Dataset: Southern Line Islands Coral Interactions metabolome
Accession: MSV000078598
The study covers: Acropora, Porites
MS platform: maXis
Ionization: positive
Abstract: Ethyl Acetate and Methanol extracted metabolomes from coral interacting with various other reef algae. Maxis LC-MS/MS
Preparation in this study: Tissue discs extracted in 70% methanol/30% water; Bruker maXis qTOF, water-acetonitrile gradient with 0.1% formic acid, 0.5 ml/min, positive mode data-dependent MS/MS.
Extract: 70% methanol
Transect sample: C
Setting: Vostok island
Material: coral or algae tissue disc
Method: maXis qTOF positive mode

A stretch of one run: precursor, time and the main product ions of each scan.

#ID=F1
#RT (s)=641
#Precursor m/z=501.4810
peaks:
#1 155.920;32
#2 158.122;31
#3 158.963;100
#4 165.098;34
#5 226.949;76
#6 278.193;39
#7 281.282;35
#8 307.217;30
#9 379.260;35
#10 413.264;29
#11 485.395;42
#12 498.576;76
#13 499.376;40
#14 499.448;84

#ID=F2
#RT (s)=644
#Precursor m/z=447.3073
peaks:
#1 117.120;34
#2 124.123;41
#3 158.962;38
#4 209.081;34
#5 235.130;37
#6 287.165;37
#7 305.142;39
#8 320.207;43
#9 379.166;35
#10 387.228;41
#11 387.272;34
#12 445.237;38
#13 445.326;100
#14 445.363;90

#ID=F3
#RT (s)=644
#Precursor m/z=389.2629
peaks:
#1 120.985;51
#2 123.037;55
#3 145.100;48
#4 179.783;51
#5 183.062;52
#6 205.122;52
#7 212.938;51
#8 214.993;49
#9 261.148;59
#10 303.229;60
#11 331.217;54
#12 331.264;100
#13 355.262;49
#14 387.236;89

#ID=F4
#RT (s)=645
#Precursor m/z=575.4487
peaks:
#1 111.120;35
#2 169.124;25
#3 216.924;35
#4 253.179;22
#5 335.191;24
#6 463.302;100
#7 464.307;80
#8 517.421;22
#9 572.504;24
#10 573.328;25
#11 573.373;26
#12 573.445;52
#13 573.492;80
#14 573.507;45

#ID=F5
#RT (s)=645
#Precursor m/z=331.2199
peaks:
#1 113.059;70
#2 125.096;74
#3 129.987;100
#4 133.107;89
#5 155.141;75
#6 185.079;74
#7 210.115;81
#8 224.084;70
#9 265.115;68
#10 271.125;85
#11 286.076;83
#12 312.096;96
#13 315.173;70
#14 316.779;96

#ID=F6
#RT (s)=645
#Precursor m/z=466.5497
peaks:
#1 95.094;55
#2 151.112;55
#3 153.129;60
#4 178.058;68
#5 179.975;54
#6 193.089;65
#7 209.075;55
#8 226.947;52
#9 268.066;70
#10 380.146;54
#11 408.246;56
#12 463.307;100
#13 463.351;57
#14 464.302;89

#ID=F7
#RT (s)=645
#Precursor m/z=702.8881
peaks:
#1 115.080;14
#2 118.111;13
#3 226.952;39
#4 349.683;13
#5 361.293;13
#6 362.924;59
#7 430.912;100
#8 473.442;14
#9 498.904;16
#10 566.878;28
#11 699.551;22
#12 700.416;16
#13 700.529;15
#14 700.610;25

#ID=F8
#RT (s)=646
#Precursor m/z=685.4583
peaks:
#1 226.950;100
#2 247.171;37
#3 284.281;37
#4 335.216;92
#5 336.228;75
#6 418.300;37
#7 481.257;95
#8 483.273;59
#9 577.450;37
#10 683.412;70
#11 683.450;65
#12 683.478;51
#13 683.540;48
#14 683.589;48

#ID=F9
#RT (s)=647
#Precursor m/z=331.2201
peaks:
#1 94.064;67
#2 170.106;75
#3 172.995;75
#4 213.129;86
#5 228.094;67
#6 241.278;100
#7 245.188;77
#8 253.168;67
#9 257.234;69
#10 273.150;83
#11 275.154;73
#12 303.152;75
#13 329.165;69
#14 329.197;69

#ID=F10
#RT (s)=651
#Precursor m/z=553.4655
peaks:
#1 109.064;63
#2 109.100;21
#3 171.065;22
#4 181.049;100
#5 182.051;35
#6 199.059;29
#7 250.139;19
#8 251.122;19
#9 284.288;19
#10 536.565;23
#11 550.605;29
#12 551.353;49
#13 551.594;36
#14 551.644;57

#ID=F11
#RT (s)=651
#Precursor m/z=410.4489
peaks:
#1 48.896;40
#2 123.078;35
#3 140.146;35
#4 156.138;58
#5 157.090;36
#6 158.152;100
#7 159.149;40
#8 172.168;56
#9 177.171;38
#10 226.953;35
#11 228.226;36
#12 252.272;40
#13 284.289;40
#14 408.414;58

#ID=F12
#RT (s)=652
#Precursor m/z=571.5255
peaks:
#1 181.048;50
#2 199.059;22
#3 221.046;23
#4 223.104;21
#5 277.184;37
#6 335.219;20
#7 351.176;39
#8 463.299;100
#9 464.312;32
#10 515.405;29
#11 554.111;21
#12 562.959;21
#13 569.360;21
#14 569.484;87

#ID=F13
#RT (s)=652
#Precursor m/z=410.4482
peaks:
#1 107.089;39
#2 109.102;42
#3 156.135;35
#4 158.153;100
#5 159.162;30
#6 161.132;41
#7 172.108;29
#8 175.114;35
#9 177.103;40
#10 193.219;34
#11 256.258;31
#12 286.308;29
#13 337.200;37
#14 408.413;78

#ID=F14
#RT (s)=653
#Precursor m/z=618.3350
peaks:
#1 315.056;33
#2 316.063;6
#3 317.053;11
#4 333.067;32
#5 334.073;8
#6 335.062;10
#7 521.224;100
#8 522.227;35
#9 523.225;55
#10 524.223;9
#11 577.280;8
#12 579.286;11
#13 615.430;6
#14 615.529;10

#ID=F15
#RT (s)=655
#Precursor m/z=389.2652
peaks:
#1 82.922;60
#2 121.103;55
#3 123.080;58
#4 172.117;63
#5 176.106;55
#6 188.979;59
#7 228.112;60
#8 235.133;63
#9 265.102;62
#10 295.176;66
#11 307.252;60
#12 347.249;70
#13 387.237;100
#14 387.284;67

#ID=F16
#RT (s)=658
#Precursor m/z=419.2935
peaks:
#1 151.034;88
#2 155.069;81
#3 185.952;72
#4 193.087;81
#5 261.177;70
#6 295.129;76
#7 313.237;75
#8 349.201;79
#9 359.255;100
#10 361.202;72
#11 417.264;84
#12 417.294;73
#13 417.335;72
#14 417.369;97

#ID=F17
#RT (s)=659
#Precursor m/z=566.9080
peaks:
#1 151.148;24
#2 158.963;26
#3 226.953;100
#4 227.952;14
#5 250.188;15
#6 263.187;15
#7 277.122;14
#8 520.589;16
#9 539.342;17
#10 563.325;14
#11 563.392;20
#12 564.380;62
#13 564.634;16
#14 565.367;38

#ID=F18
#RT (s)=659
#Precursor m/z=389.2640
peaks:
#1 109.105;30
#2 120.078;32
#3 145.019;29
#4 221.032;30
#5 233.115;28
#6 235.073;30
#7 243.855;29
#8 261.144;52
#9 287.138;33
#10 303.229;29
#11 333.190;29
#12 343.149;32
#13 347.200;33
#14 387.236;100

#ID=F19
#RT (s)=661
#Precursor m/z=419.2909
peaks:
#1 111.003;40
#2 112.011;40
#3 153.053;48
#4 193.083;63
#5 219.095;42
#6 222.900;40
#7 230.291;54
#8 265.131;44
#9 360.325;41
#10 391.747;43
#11 417.247;59
#12 417.291;100
#13 417.355;49
#14 417.426;45

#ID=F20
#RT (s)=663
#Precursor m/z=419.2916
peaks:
#1 124.054;44
#2 139.039;44
#3 158.964;48
#4 199.132;50
#5 207.114;53
#6 219.095;43
#7 255.285;47
#8 275.162;50
#9 333.287;43
#10 345.190;43
#11 371.239;61
#12 373.274;46
#13 417.259;100
#14 417.385;56

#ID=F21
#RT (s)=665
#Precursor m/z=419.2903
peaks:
#1 90.982;63
#2 121.062;67
#3 135.113;66
#4 195.100;64
#5 260.132;69
#6 262.155;67
#7 293.142;79
#8 294.128;64
#9 341.198;62
#10 359.177;60
#11 402.049;69
#12 417.283;100
#13 417.327;69
#14 417.382;64

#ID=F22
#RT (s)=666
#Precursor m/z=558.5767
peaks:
#1 158.964;100
#2 195.100;42
#3 216.928;43
#4 216.936;52
#5 226.952;56
#6 249.109;47
#7 403.227;44
#8 405.240;42
#9 411.281;44
#10 427.103;44
#11 555.469;47
#12 556.468;66
#13 556.496;50
#14 556.907;47

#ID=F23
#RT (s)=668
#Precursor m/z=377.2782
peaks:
#1 107.965;41
#2 137.061;38
#3 147.080;43
#4 161.100;34
#5 165.055;39
#6 176.051;39
#7 195.061;35
#8 219.057;40
#9 263.162;57
#10 290.114;37
#11 317.202;38
#12 319.178;37
#13 375.239;100
#14 375.276;35

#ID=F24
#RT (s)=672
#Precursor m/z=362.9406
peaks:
#1 141.153;12
#2 158.962;69
#3 179.103;12
#4 195.102;13
#5 201.143;14
#6 205.129;11
#7 250.110;11
#8 251.153;13
#9 275.238;11
#10 291.194;12
#11 305.181;11
#12 361.194;38
#13 361.233;29
#14 361.272;100

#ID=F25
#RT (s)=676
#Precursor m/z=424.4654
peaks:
#1 127.078;43
#2 151.036;52
#3 151.160;44
#4 158.152;48
#5 161.131;52
#6 172.167;51
#7 197.077;52
#8 200.198;100
#9 228.232;50
#10 287.161;44
#11 321.230;47
#12 385.208;44
#13 422.276;45
#14 422.432;56

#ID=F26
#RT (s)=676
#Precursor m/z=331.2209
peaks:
#1 121.099;78
#2 123.081;92
#3 132.986;75
#4 141.128;80
#5 150.083;82
#6 163.147;76
#7 170.938;100
#8 205.082;78
#9 217.143;84
#10 222.128;75
#11 231.077;92
#12 240.270;84
#13 288.157;84
#14 311.252;75

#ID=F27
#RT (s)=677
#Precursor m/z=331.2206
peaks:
#1 120.966;100
#2 129.992;67
#3 144.088;59
#4 188.111;59
#5 231.077;84
#6 240.271;53
#7 245.154;47
#8 260.049;65
#9 273.151;69
#10 275.112;51
#11 324.230;75
#12 328.379;69
#13 329.155;57
#14 329.195;57

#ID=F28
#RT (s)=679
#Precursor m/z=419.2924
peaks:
#1 179.082;34
#2 235.125;32
#3 247.087;32
#4 265.112;33
#5 279.211;35
#6 305.208;33
#7 315.191;58
#8 321.145;35
#9 333.248;39
#10 416.423;92
#11 417.250;100
#12 417.283;37
#13 417.344;60
#14 417.427;48

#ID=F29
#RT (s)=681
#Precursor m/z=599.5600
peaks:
#1 163.074;44
#2 226.953;87
#3 237.120;48
#4 271.011;57
#5 335.189;45
#6 433.326;46
#7 492.550;66
#8 493.559;70
#9 494.560;57
#10 541.385;51
#11 597.336;74
#12 597.388;100
#13 597.419;86
#14 597.520;70

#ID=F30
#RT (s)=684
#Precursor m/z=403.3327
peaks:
#1 123.105;56
#2 132.099;73
#3 155.069;73
#4 201.013;57
#5 212.111;63
#6 215.092;59
#7 217.120;60
#8 255.098;59
#9 333.343;60
#10 342.173;61
#11 347.188;100
#12 386.209;65
#13 401.226;67
#14 401.301;84
